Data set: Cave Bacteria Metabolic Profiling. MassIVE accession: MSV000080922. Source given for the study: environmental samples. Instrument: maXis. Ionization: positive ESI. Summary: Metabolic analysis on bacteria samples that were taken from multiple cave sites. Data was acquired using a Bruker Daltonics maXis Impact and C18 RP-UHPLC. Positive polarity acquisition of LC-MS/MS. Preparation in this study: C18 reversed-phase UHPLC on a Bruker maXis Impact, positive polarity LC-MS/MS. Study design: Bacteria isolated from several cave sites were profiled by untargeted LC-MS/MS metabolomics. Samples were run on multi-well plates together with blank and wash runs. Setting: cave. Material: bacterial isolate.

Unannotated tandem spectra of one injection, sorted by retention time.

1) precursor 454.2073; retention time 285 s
ProductMz  height
136.0620  100
204.1237  76
148.0615  69
454.2060  13
205.1281  10
149.0646  9
137.0640  9
110.0710  7
116.0693  4
213.0918  3
195.0860  3
120.0793  3

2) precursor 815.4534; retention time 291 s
ProductMz  height
219.1329  100
129.1013  52
200.1387  46
228.1335  40
215.1391  40
671.3738  36
706.3889  35
446.2593  28
428.2493  27
329.1810  25
534.2875  24
311.1687  22
706.8938  21
487.2503  21
478.2473  20
214.1173  20
203.0655  19
477.7452  18
486.7494  18
86.0969  18
415.2170  17
383.2246  16
742.4068  16
593.3326  16
183.1183  16
707.3972  15
187.1448  15
543.2930  15

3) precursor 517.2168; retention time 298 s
ProductMz  height
374.1605  100
375.1629  23
275.1127  13
257.1025  12
307.0810  11
261.0767  10
187.0594  8
231.1238  6
229.1082  5
164.0448  5
289.0741  5
402.1563  4
376.1664  4
279.0867  4
116.0674  3

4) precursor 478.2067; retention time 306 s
ProductMz  height
105.0335  100
335.1489  74
478.2073  45
231.1231  40
267.0872  22
268.0712  19
212.1282  18
250.0613  16
336.1525  15
116.0707  15
363.1419  12
106.0372  9
259.1166  9
269.0731  8
232.1247  7
239.0937  7
186.1026  6
251.0624  5
146.0363  5
351.1186  5
114.0551  5
84.0800  4
163.0612  4
279.0830  4
159.0894  4
183.1500  4
169.1002  4
110.0709  3

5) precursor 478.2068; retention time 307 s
ProductMz  height
105.0336  100
335.1488  85
231.1221  42
478.2066  39
212.1278  30
336.1522  30
116.0719  28
268.0715  22
267.0873  20
146.0343  14
106.0360  12
259.1187  11
250.0632  11
186.1014  10
363.1419  9
232.1260  8
279.0874  7
337.1561  7
175.0600  6
110.0712  5
381.1591  5
269.0711  5
146.0690  5
222.0588  4
239.0910  4
203.1265  4
242.1839  4
310.1546  4

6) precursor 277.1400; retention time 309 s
ProductMz  height
201.0462  100
219.0571  49
149.0217  46
120.0805  32
220.0580  28
171.0365  24
99.9859  23
202.0491  21
230.1494  20
173.0515  20
152.0656  20
235.1275  20
102.0944  19
156.0752  19
146.1199  18
145.0191  16
136.0749  16
275.1362  16
191.1054  15
252.0859  15
166.9975  15
118.9734  15
121.0289  15
160.1089  15
133.0979  14
204.0909  14
167.0592  14
186.0340  14

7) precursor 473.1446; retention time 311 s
ProductMz  height
330.1225  100
473.1427  79
409.1738  76
331.1249  33
185.0703  22
410.1756  22
213.0654  21
167.0603  15
195.0554  12
224.0788  7
129.1029  6
186.0709  6
358.1149  6
168.0640  5
225.0894  5
83.0642  5
142.0614  5
102.0574  5
313.1113  4
370.1873  4
357.0917  4
332.1305  4
415.6610  4
346.1931  4
110.0700  4
398.7233  4
98.9907  4
245.0786  4

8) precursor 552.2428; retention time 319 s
ProductMz  height
280.1436  100
308.1385  27
281.1462  21
213.0661  8
324.0962  7
245.1123  6
309.1413  5
282.1516  4
185.0713  4
296.1021  4
129.1048  3

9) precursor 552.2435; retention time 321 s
ProductMz  height
280.1436  100
308.1379  24
324.0946  16
281.1458  16
296.1020  15
185.0703  7
213.0660  7
129.1023  6
245.1124  6
282.1479  5
167.0599  5
309.1386  5
338.2316  4
212.0806  4
195.0550  4
224.0805  3
120.0816  3
306.0860  3

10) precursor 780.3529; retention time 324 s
ProductMz  height
308.1382  100
280.1433  56
309.1415  14
281.1507  14
473.2268  12
474.2249  11
227.1059  10
129.1042  6
299.2541  6
357.1508  6
259.0984  6
230.1129  5
328.1467  5
622.0213  5
247.1290  5
469.1882  5
534.7820  4
358.1507  4
663.2651  4
284.1694  4
101.0700  4
118.0886  4
132.0999  4
343.1263  4
700.9874  4
409.2381  4
538.3135  4
219.1094  3

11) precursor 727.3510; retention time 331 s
ProductMz  height
374.1601  100
211.1432  47
183.1478  45
402.1556  45
375.1650  27
116.0727  20
327.2139  18
499.2061  17
307.0792  15
440.2358  13
326.2049  13
469.1801  12
403.1641  11
500.2138  10
212.1390  10
229.1531  10
244.1282  10
86.1006  9
124.1164  9
668.3016  9
372.4010  8
231.1214  8
303.1514  8
606.3271  8
503.2991  8
120.0776  7
361.1851  7
514.2116  7

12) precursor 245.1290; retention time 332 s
ProductMz  height
136.9307  100
154.9416  47
172.9517  39
228.9810  22
154.0737  21
194.9912  17
118.9209  17
149.0660  16
120.0811  15
161.9689  12
210.9633  11
245.1285  11
190.0698  11
96.0600  11
118.9395  11
138.9419  11
229.1102  11
111.0426  10
226.0845  10
133.0750  10
121.0879  10
174.9555  10
200.0166  10
163.9599  9
112.9949  9
212.9975  9
149.0975  9
225.0456  9

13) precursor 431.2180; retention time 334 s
ProductMz  height
391.1841  100
271.2256  63
373.1723  15
136.9313  12
425.1578  12
407.1514  11
120.9664  10
195.0028  10
290.9305  10
364.9702  8
389.1380  8
308.9431  8
176.9904  7
311.2218  6
408.1518  5
154.9412  5
228.9769  5
429.2611  5
272.2280  5
133.0636  4
192.9549  4
210.9697  4
392.1933  4
251.1368  3
110.0707  3
136.0624  3

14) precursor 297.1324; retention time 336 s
ProductMz  height
133.0657  100
105.0700  21
106.0739  12
134.0675  11
145.1000  9
120.0817  8
83.0878  8
193.1360  7
120.9589  7
91.0710  7
107.0888  7
145.0520  7
159.0913  7
211.1229  7
102.0898  6
143.1129  6
147.1126  6
167.0387  6
167.1003  6
189.0646  6
282.0503  6
231.0610  6
269.1291  6
290.1901  6
124.0920  6
142.0803  6
285.1466  6
248.9932  6

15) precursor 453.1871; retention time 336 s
ProductMz  height
453.1859  100
184.0706  12
141.1026  8
208.0256  8
331.2245  7
155.0118  7
133.0629  7
295.0319  6
319.1141  6
107.0861  6
285.1130  6
110.0714  5
347.1850  5
289.1084  5
359.2548  5
315.2549  5
387.0378  5
66.0909  5
335.1467  5
126.0906  5
194.1678  5
330.1268  5
193.0117  5
434.6898  5
116.0366  5
324.0468  5
201.1206  5
306.0829  5

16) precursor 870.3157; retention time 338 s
ProductMz  height
460.0383  100
388.0558  77
870.3111  68
370.0434  64
354.0493  42
355.0564  37
442.0258  24
461.0421  24
371.0477  21
304.0348  20
308.0449  20
714.3107  18
411.2819  17
288.0401  17
314.0177  16
310.0597  16
467.2184  16
311.0685  15
416.0435  13
478.0500  13
286.0225  12
253.0269  11
325.1688  11
484.2227  11
483.2112  10
380.0266  10
270.0299  9
315.0271  9

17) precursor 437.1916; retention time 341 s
ProductMz  height
437.1932  100
297.2389  36
261.1247  13
129.1005  13
186.1289  11
252.9247  11
215.1058  9
266.2411  9
266.1179  9
322.1577  9
171.1093  8
144.0679  8
95.0903  7
370.9562  7
104.0594  7
221.1887  7
244.1490  7
93.0717  7
313.1970  7
345.1447  7
379.0742  7
205.1371  7
212.2352  7
133.0887  7
276.1445  7
304.1592  7
378.6641  7
136.0424  6

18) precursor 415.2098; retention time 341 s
ProductMz  height
119.0864  100
129.1010  18
91.0546  17
331.2137  12
141.0987  12
135.0811  11
87.0493  11
96.0424  11
328.7042  10
121.0988  10
127.0903  10
137.0520  9
84.0800  9
95.0843  9
251.1067  9
135.1120  9
149.0198  9
263.1011  8
97.0326  8
257.0850  8
81.0368  8
107.0470  8
296.3580  8
234.2048  8
295.1707  8
296.1917  8
151.0846  8
361.2844  8

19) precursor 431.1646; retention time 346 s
ProductMz  height
133.0656  100
361.0498  15
151.0700  11
215.1001  10
100.0751  9
387.0260  9
129.1005  9
216.1025  8
134.0703  8
244.1626  8
107.0868  8
198.0779  8
178.1354  7
120.0869  7
179.0811  7
193.9877  7
268.0247  7
218.0252  7
135.0808  7
295.0384  7
268.2559  7
99.0440  6
96.0912  6
164.0083  6
209.1394  6
99.0104  6
136.0865  6
331.1324  6

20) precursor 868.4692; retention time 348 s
ProductMz  height
341.2675  100
482.2835  95
197.0189  90
483.2849  55
446.2659  51
453.1850  50
240.0597  49
437.1942  41
155.0091  41
409.1774  35
464.2749  35
117.0547  33
403.2223  32
454.1883  25
173.0208  25
251.1631  21
387.1930  21
323.2589  17
175.0160  16
249.2162  15
359.0974  15
644.0063  15
439.1961  14
310.2696  14
363.1420  13
324.2543  13
342.2678  13
447.2759  13

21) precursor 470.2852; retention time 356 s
ProductMz  height
117.0535  100
197.0221  92
182.0544  79
155.0107  65
211.1420  63
98.9830  56
173.0166  55
311.2585  55
304.2271  53
184.0490  51
252.1059  50
183.0505  49
197.1929  49
280.2654  44
344.1766  42
195.0513  41
432.8558  38
121.0661  38
432.2522  38
109.0990  37
250.1098  36
240.1496  35
305.2234  35
216.0615  35
265.0878  35
225.0993  33
329.2586  33
118.0592  33

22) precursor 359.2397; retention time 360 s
ProductMz  height
359.2397  100
185.0705  25
167.0601  23
314.1286  10
213.0640  7
186.0733  5
195.0548  5
315.1313  3
168.0620  3
140.0486  3
214.0700  2
297.1154  2
133.0650  2
156.0951  2
169.0780  1
296.1190  1
311.0914  1
223.0763  1
150.0618  1
171.1146  1
196.0638  1
133.0980  1
243.1685  1
134.0652  1
185.1198  1
357.2626  1

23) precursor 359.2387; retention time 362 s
ProductMz  height
359.2378  100
133.0651  78
185.0702  35
167.0595  28
156.0914  27
314.1273  24
105.0703  23
187.9394  20
145.0991  20
110.0707  18
252.1333  16
95.0826  16
213.0701  15
114.0538  14
116.0727  14
163.0779  14
310.2282  14
320.1228  13
155.0885  13
166.1177  13
242.0788  13
244.1211  13
124.0477  13
128.0355  13
153.0603  13
150.0675  13
230.1434  13
214.0519  12

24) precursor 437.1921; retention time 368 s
ProductMz  height
299.2570  100
268.2619  22
437.1909  18
341.0918  8
215.1011  6
300.2603  5
95.0873  5
155.0108  5
216.0631  4
303.1167  4
359.1038  3
137.1318  3

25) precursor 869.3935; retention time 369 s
ProductMz  height
359.1016  100
431.0857  73
341.0923  50
869.3931  30
413.0757  16
439.3154  12
360.1066  11
361.1067  10
695.3829  10
449.0949  9
779.3998  8
713.3898  8
432.0865  7
851.3779  6
437.1929  6
342.0941  6
823.3876  6
714.4044  5
797.4058  5
451.1669  5
385.0814  5
369.0822  4
644.0001  4
780.4073  4
275.0814  4
367.0642  4
433.0920  4
299.2498  4

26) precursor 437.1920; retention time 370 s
ProductMz  height
437.1932  100
299.2581  61
369.0714  16
205.1992  14
359.1062  14
303.1179  14
97.1051  13
362.1920  12
198.0774  12
276.1230  12
268.2600  11
225.0666  11
309.1505  11
107.0923  10
392.2131  10
217.0900  10
246.0599  10
281.1097  10
95.0839  10
99.0777  10
101.0861  10
155.1108  10
212.0616  10
304.1200  10
123.1131  10
189.1628  10
260.1691  10
247.0451  9

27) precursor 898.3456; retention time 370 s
ProductMz  height
460.0400  100
388.0549  82
898.3480  82
370.0446  70
354.0504  44
355.0569  29
461.0431  21
478.0525  20
389.0583  20
442.0285  18
308.0440  18
371.0479  15
304.0349  15
288.0392  13
314.0181  12
398.0376  12
439.3145  12
742.3394  12
495.2459  11
826.3601  11
418.0291  11
215.1025  11
336.0376  10
311.0689  9
270.0292  9
743.3410  9
213.0071  9
880.3370  8

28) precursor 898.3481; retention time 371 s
ProductMz  height
460.0399  100
388.0550  93
370.0454  81
898.3479  66
354.0491  37
355.0564  33
304.0341  25
308.0443  24
389.0557  20
461.0438  20
325.2722  19
371.0475  19
215.1023  15
311.0685  15
742.3425  14
442.0269  14
826.3620  12
743.3434  12
478.0484  12
253.0290  11
418.0276  11
336.0409  11
286.0233  11
326.2736  11
314.0177  10
270.0291  9
288.0392  9
398.0363  9

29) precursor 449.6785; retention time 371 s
ProductMz  height
215.1012  100
364.2435  60
128.0346  19
182.0805  18
370.0430  17
388.0532  16
286.0238  16
227.0630  15
421.2994  14
355.0541  14
433.2660  13
180.0696  13
304.0360  13
100.0781  12
197.0069  12
173.9886  12
211.9999  12
354.0454  12
352.0365  11
297.0107  11
141.9981  11
99.0086  11
305.0465  11
434.2640  10
243.9877  10
156.9804  10
253.0239  10
243.0046  10

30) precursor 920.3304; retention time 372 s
ProductMz  height
488.2744  100
325.2753  83
451.2754  75
489.2748  64
445.2307  63
920.3362  61
164.0076  35
215.0972  30
451.1630  28
297.1936  27
323.2518  26
622.0161  24
343.1596  23
510.2407  23
301.1715  23
452.2805  22
486.2660  22
121.1033  22
918.4041  21
463.3118  20
471.3318  20
898.6839  20
453.2829  19
287.0428  18
429.2942  18
917.3964  18
145.9998  18
332.1440  18

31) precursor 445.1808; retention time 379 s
ProductMz  height
215.1012  100
361.0480  43
387.0305  21
421.2981  16
230.0310  16
295.0371  15
95.0855  14
181.9946  13
236.0372  13
100.0749  13
248.0376  13
405.0411  12
198.0769  12
319.0351  12
99.0071  11
197.0909  11
245.0398  11
362.0552  11
279.9943  10
165.9951  10
248.0010  10
161.0661  10
242.2442  10
308.2875  10
350.0276  10
439.3149  10
343.0455  10
363.0427  10

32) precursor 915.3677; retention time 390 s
ProductMz  height
869.3635  100
361.0514  60
460.0345  54
915.3646  48
370.0464  42
912.3672  40
913.3397  39
355.0588  35
457.4071  33
388.0522  31
362.0586  31
407.0531  31
354.0397  28
870.3666  28
297.2052  27
308.0487  27
757.3649  24
485.3349  22
808.3636  21
311.0693  21
389.0609  21
363.0562  20
364.0692  20
442.0229  20
304.0327  20
295.1685  19
345.0675  19
756.3634  19

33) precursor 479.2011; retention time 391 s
ProductMz  height
479.2026  100
421.3269  12
263.0754  10
136.0587  9
348.0693  9
261.1206  8
119.0840  8
115.9638  7
121.0989  7
268.0801  7
452.7266  7
420.3049  7
100.0754  7
187.1038  7
241.1037  7
340.2899  6
389.2425  6
291.1457  6
297.2005  6
337.3117  6
110.0749  6
137.0761  6
289.1785  6
154.9771  6
146.1343  6
321.0766  6
377.2460  6
222.8949  6

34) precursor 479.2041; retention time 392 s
ProductMz  height
479.2018  100
339.2856  19
136.0615  17
111.1138  12
319.1738  12
97.1012  11
84.0527  11
186.0801  11
401.3790  11
128.0759  10
139.0755  10
76.9108  10
373.1724  10
132.0451  10
139.1458  10
248.8144  10
228.1274  10
197.1287  9
433.9523  9
189.0938  9
305.2522  9
343.2148  9
225.1201  9
136.1171  9
137.0645  9
184.0922  9
222.1210  9
263.1307  9

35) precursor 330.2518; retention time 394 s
ProductMz  height
330.2530  100
175.0733  17
288.2444  5
188.0825  5
148.0617  3
176.0791  3
302.2629  2
98.9847  2
189.0789  2
105.0330  2
303.2563  2
97.1051  2
158.0681  2
93.0679  2
143.0510  2
165.8795  2
114.9472  2
135.0543  2
289.1334  2
311.1925  2
142.0543  2
294.1755  2
162.0059  1
177.0811  1
229.0441  1
162.0945  1
250.2116  1
81.0655  1

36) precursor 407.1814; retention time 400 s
ProductMz  height
407.1809  100
326.2045  20
359.2517  19
103.0400  16
341.2365  15
154.9771  13
290.8915  13
373.2302  13
138.0507  11
138.0717  11
155.0118  11
157.1001  11
205.1693  11
274.1053  11
362.2828  11
374.1255  11
194.0737  11
215.0652  11
163.0932  11
249.9980  11
274.0592  11
284.0836  11
346.0933  11
142.9964  11
263.1594  11
199.0368  10
241.1519  10
192.1126  10

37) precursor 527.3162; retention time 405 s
ProductMz  height
527.3177  100
103.0542  7
129.1029  6
254.1543  6
164.9261  6
284.2814  6
361.1979  6
159.1171  6
253.1318  6
115.0858  6
136.0773  6
108.0531  5
510.2306  5
127.0882  5
456.2737  5
227.0978  5
233.1173  5
215.0695  5
257.0685  5
284.1206  5
274.1448  5
166.0870  5
233.2296  5
171.1433  5
272.0622  5
345.2361  5
147.0779  5
194.9997  5

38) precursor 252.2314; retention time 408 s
ProductMz  height
252.2305  100
236.1163  11
93.0718  10
80.0505  10
105.0697  10
180.1068  9
96.0932  9
121.0837  9
212.1254  8
115.9575  8
165.0997  8
225.8606  8
84.0436  7
110.0562  7
114.9451  7
133.0958  7
117.9579  7
134.0699  7
139.0030  7
166.0000  7
191.1790  7
195.1164  7
169.0745  6
214.0550  6
202.8605  6
225.0423  6
162.9943  6
193.1279  6

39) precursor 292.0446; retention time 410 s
ProductMz  height
277.0231  100
261.9969  78
234.0030  58
235.0068  49
278.0241  26
202.0318  15
244.0442  15
105.0730  14
280.0244  14
219.9898  13
230.0273  13
263.0047  12
82.0726  12
260.0208  11
136.0843  11
81.0673  11
159.1121  10
216.0449  10
131.0672  10
220.8314  10
279.0170  10
147.0851  9
235.9989  9
237.0120  9
115.9617  9
137.0739  9
246.0454  9
265.1656  9

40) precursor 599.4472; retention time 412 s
ProductMz  height
311.2183  100
312.2210  23
309.2372  22
517.3684  16
313.2196  13
137.0646  8
84.0491  8
365.1293  8
313.1536  7
399.1006  7
162.0642  7
448.6588  7
325.2670  7
105.0737  7
346.2043  7
277.9891  7
310.2668  6
204.9751  6
313.0109  6
558.0092  6
261.1094  6
245.1192  6
271.2068  6
279.2133  6
173.0390  6
186.9707  6
275.1759  6
315.1653  6

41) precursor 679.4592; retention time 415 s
ProductMz  height
679.4587  100
343.2238  10
365.1393  9
371.1601  6
602.6913  6
613.3123  6
129.1026  6
366.1313  6
169.1364  5
373.1457  5
408.0933  5
618.2844  5
233.1172  5
143.1177  5
351.9457  5
437.3130  5
82.0655  5
145.1077  5
311.0270  5
321.2354  5
485.1952  5
334.0669  4
467.1990  4
481.2452  4
436.1043  4
622.0164  4
448.1327  4
211.0757  4

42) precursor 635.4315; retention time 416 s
ProductMz  height
635.4323  100
365.1357  8
321.2394  3
124.0810  3
534.3737  3
274.8265  2
93.0756  2
227.0990  2
243.1005  2
281.1598  2
125.1350  2
220.1024  2
508.7007  2
311.3006  2
373.2659  2
399.2953  2
147.0779  2
181.0951  2
324.9278  2
339.2221  2
367.9497  2
607.8213  2
245.1220  2
312.8456  2
495.3577  2
140.0666  2
535.2609  2
251.1024  2

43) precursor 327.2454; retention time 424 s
ProductMz  height
325.2093  100
156.0951  50
171.0334  47
169.0330  46
309.0704  46
243.9658  45
280.1041  43
287.1977  43
201.0896  42
105.0717  41
189.0692  40
137.0785  38
161.1292  38
195.0912  38
202.1023  37
251.0770  37
257.0683  37
281.1063  37
133.0643  36
211.1016  36
181.1030  35
193.0006  35
210.1035  35
227.1078  35
132.0977  35
275.1667  35
128.0827  34
267.8393  34

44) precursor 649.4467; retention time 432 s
ProductMz  height
649.4475  100
327.2304  3
301.1394  2
249.1092  2
405.1831  2
194.1483  2
418.0919  2
362.1692  2
372.1517  2
420.1918  2
645.8477  2
153.0972  2
244.1552  2
140.0712  2
152.0684  2
342.1919  2
462.2926  2
335.1248  2
551.3464  2
359.2171  2
501.7484  2
502.7151  2
232.1288  2
312.1918  2
371.2161  2
133.0797  2
216.9552  2
235.2007  2

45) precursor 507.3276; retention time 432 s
ProductMz  height
507.3274  100
422.2234  2
421.2168  2
381.1926  2
243.1168  2
334.8882  2
212.1541  1
236.9568  1
454.2546  1
156.0723  1
170.0916  1
218.0135  1
209.0561  1
225.1679  1
329.2234  1
157.0826  1
136.0619  1
142.0617  1
171.0636  1
183.0960  1
343.2095  1
139.0380  1
141.0538  1
159.0543  1
322.1602  1
306.1524  1
335.2267  1
416.2163  1

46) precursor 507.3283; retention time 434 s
ProductMz  height
507.3264  100
209.1164  4
155.0622  4
200.0976  4
211.1457  3
171.0661  3
140.0806  3
120.0780  3
98.0338  3
175.1291  3
121.0661  3
300.1995  3
278.9741  3
260.1241  3
185.8036  2
165.1277  2
183.1202  2
377.3039  2
164.0159  2
301.1436  2
505.2452  2
316.1625  2
166.1202  2
257.0300  2
505.3117  2
268.0182  2
472.3430  2
183.1013  2

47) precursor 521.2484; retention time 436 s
ProductMz  height
518.3741  100
519.3763  81
521.2454  29
343.1044  12
517.3734  11
403.7120  11
519.2250  11
518.3170  10
440.1649  9
323.2554  9
255.1374  9
519.4476  9
130.0360  9
135.0843  9
336.2538  9
413.0269  9
421.1295  9
125.0638  9
223.0640  9
144.0632  9
457.1552  9
327.2268  8
331.1305  8
182.0512  8
366.1938  8
455.9847  8
231.0640  8
149.1291  8

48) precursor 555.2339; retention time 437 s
ProductMz  height
555.2318  100
552.3480  13
295.1992  13
313.2196  10
179.1503  10
327.2312  10
277.2074  9
229.1584  9
279.1568  8
478.0454  8
288.1046  8
311.1953  8
312.2375  8
126.0572  8
255.1248  8
247.0992  7
398.3582  7
444.9864  7
372.0253  7
119.0867  7
342.2140  7
133.1026  7
245.1409  7
301.1436  7
203.1436  7
210.1180  7
247.2367  7
161.0990  7

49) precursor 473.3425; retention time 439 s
ProductMz  height
473.3435  100
393.1189  17
327.2248  11
129.0609  10
117.0537  9
174.0706  9
273.9341  9
272.2457  9
307.1131  9
229.1524  8
467.3022  8
124.1208  8
175.0160  8
283.2667  8
321.2155  8
381.0972  8
225.0546  8
249.1124  8
412.3607  8
133.0662  8
371.2090  8
184.8890  8
345.2395  8
385.1747  8
398.2035  8
195.0606  7
177.0414  7
116.0687  7

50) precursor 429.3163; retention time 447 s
ProductMz  height
429.3169  100
324.3236  11
135.0797  6
144.0751  5
405.0271  5
272.1604  5
306.1107  5
383.2578  5
391.2805  5
273.1549  5
328.2611  5
129.0699  5
337.0562  4
319.1514  4
359.1907  4
384.1883  4
120.0817  4
229.2185  4
142.9464  4
244.1614  4
283.1328  4
294.2096  4
257.1411  4
89.0601  4
163.0779  4
388.2079  4
130.9306  4
153.0543  4

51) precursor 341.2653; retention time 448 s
ProductMz  height
341.2644  100
84.0454  12
121.1011  10
146.1055  10
139.0825  10
225.1321  10
203.1067  9
264.2665  9
163.0805  9
279.2631  9
149.0272  8
228.0704  8
293.2354  8
123.1175  8
259.0641  8
140.0359  8
120.8584  7
171.1198  7
189.9531  7
169.1390  7
230.1072  7
199.0536  7
266.2542  7
236.1134  7
133.0980  6
191.0423  6
301.1405  6
339.1948  6
